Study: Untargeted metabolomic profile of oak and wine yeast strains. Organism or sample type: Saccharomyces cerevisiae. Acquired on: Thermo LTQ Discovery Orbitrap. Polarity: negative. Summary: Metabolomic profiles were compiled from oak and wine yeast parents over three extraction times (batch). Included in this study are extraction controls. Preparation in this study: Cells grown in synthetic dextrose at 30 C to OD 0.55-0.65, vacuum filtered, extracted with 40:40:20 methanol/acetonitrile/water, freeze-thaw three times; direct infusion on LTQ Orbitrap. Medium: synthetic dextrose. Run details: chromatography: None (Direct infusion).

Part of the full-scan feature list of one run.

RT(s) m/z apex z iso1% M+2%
14 292.822 6.5e4 - - -
14 153.018 6.3e4 - - -
14 266.005 5.4e4 - - -
14 281.979 4.7e4 - - -
14 169.987 4.6e4 - - -
14 302.968 4.4e4 - - -
14 216.125 4.3e4 - - -
14 212.045 3.4e4 - - -
15 167.044 9.2e4 - - -
15 228.920 5.2e4 - - -
15 298.115 4.6e4 - - -
15 225.008 3.9e4 - - -
15 303.961 3.2e4 - - -
16 300.264 2.6e4 - - -
16 179.057 9.2e5 1 6 -
16 89.025 3.7e5 - - -
16 156.991 9.3e4 - - -
16 283.031 8.1e4 - - -
16 158.971 7.0e4 - - -
16 486.020 4.7e4 - - -
16 288.982 4.3e4 - - -
16 87.510 2.4e4 - - -
17 330.865 4.1e4 - - -
17 305.941 4.1e4 - - -
17 346.837 3.9e4 - - -
17 268.860 3.4e4 - - -
17 161.046 1.9e5 - - -
17 119.036 1.6e5 - - -
17 281.108 1.5e5 - - -
17 143.035 1.4e5 - - -
17 183.018 8.2e4 - - -
17 304.956 4.6e4 - - -
17 252.887 4.5e4 - - -
17 59.051 1.2e5 - - -
17 154.916 5.0e4 - - -
17 304.850 3.4e4 - - -
17 256.855 3.3e4 - - -
17 149.046 2.8e4 - - -
18 147.068 3.6e4 - - -
18 240.881 3.1e4 - - -
19 318.901 8.0e4 - - -
19 195.781 6.1e4 - - -
19 150.948 6.0e4 - - -
19 486.015 5.2e4 - - -
19 320.844 1.3e5 - - -
19 270.849 9.0e4 - - -
19 205.053 5.7e4 - - -
19 251.098 4.0e4 - - -
19 336.818 3.5e4 - - -
20 308.928 5.3e4 - - -
20 236.862 2.8e5 - - -
20 116.960 2.1e5 - - -
20 354.832 6.1e4 - - -
20 238.860 5.9e4 - - -
20 348.827 5.5e4 - - -
20 344.824 4.5e4 - - -
21 220.888 7.7e5 - - -
21 192.994 2.4e5 - - -
21 157.064 2.0e5 - - -
21 276.854 1.6e5 - - -
21 211.061 8.7e4 - - -
21 358.800 8.3e4 - - -
21 382.818 4.3e4 - - -
21 699.859 3.6e4 - - -
21 145.099 3.6e4 - - -
21 230.950 6.0e4 - - -
21 290.842 3.6e4 - - -
22 60.993 9.6e4 - - -
22 196.963 8.0e4 - - -
22 404.826 3.4e4 - - -
23 783.142 4.0e4 - - -
23 196.849 3.0e4 - - -
23 160.950 2.5e5 - - -
23 195.789 7.4e4 - - -
23 220.981 5.2e4 - - -
23 235.041 3.9e4 - - -
23 116.963 2.7e4 - - -
23 266.881 2.7e4 - - -
23 299.202 2.6e4 - - -
24 198.906 7.7e4 - - -
24 173.958 3.4e4 - - -
24 195.777 4.0e4 - - -
25 332.853 9.0e4 - - -
25 342.826 1.8e5 - - -
25 159.007 1.6e5 - - -
25 115.017 1.4e5 - - -
25 222.886 9.7e4 - - -
25 195.785 6.4e4 - - -
25 279.164 4.3e4 - - -
25 699.859 4.1e4 - - -
26 96.985 2.6e4 - - -
27 241.218 3.1e4 - - -
28 304.870 1.2e5 - - -
28 279.002 4.3e4 - - -
28 235.041 3.1e4 - - -
28 132.937 3.8e4 - - -
28 256.873 3.2e4 - - -
29 360.840 4.3e4 - - -
29 322.883 2.9e4 - - -
29 317.025 5.5e4 - - -
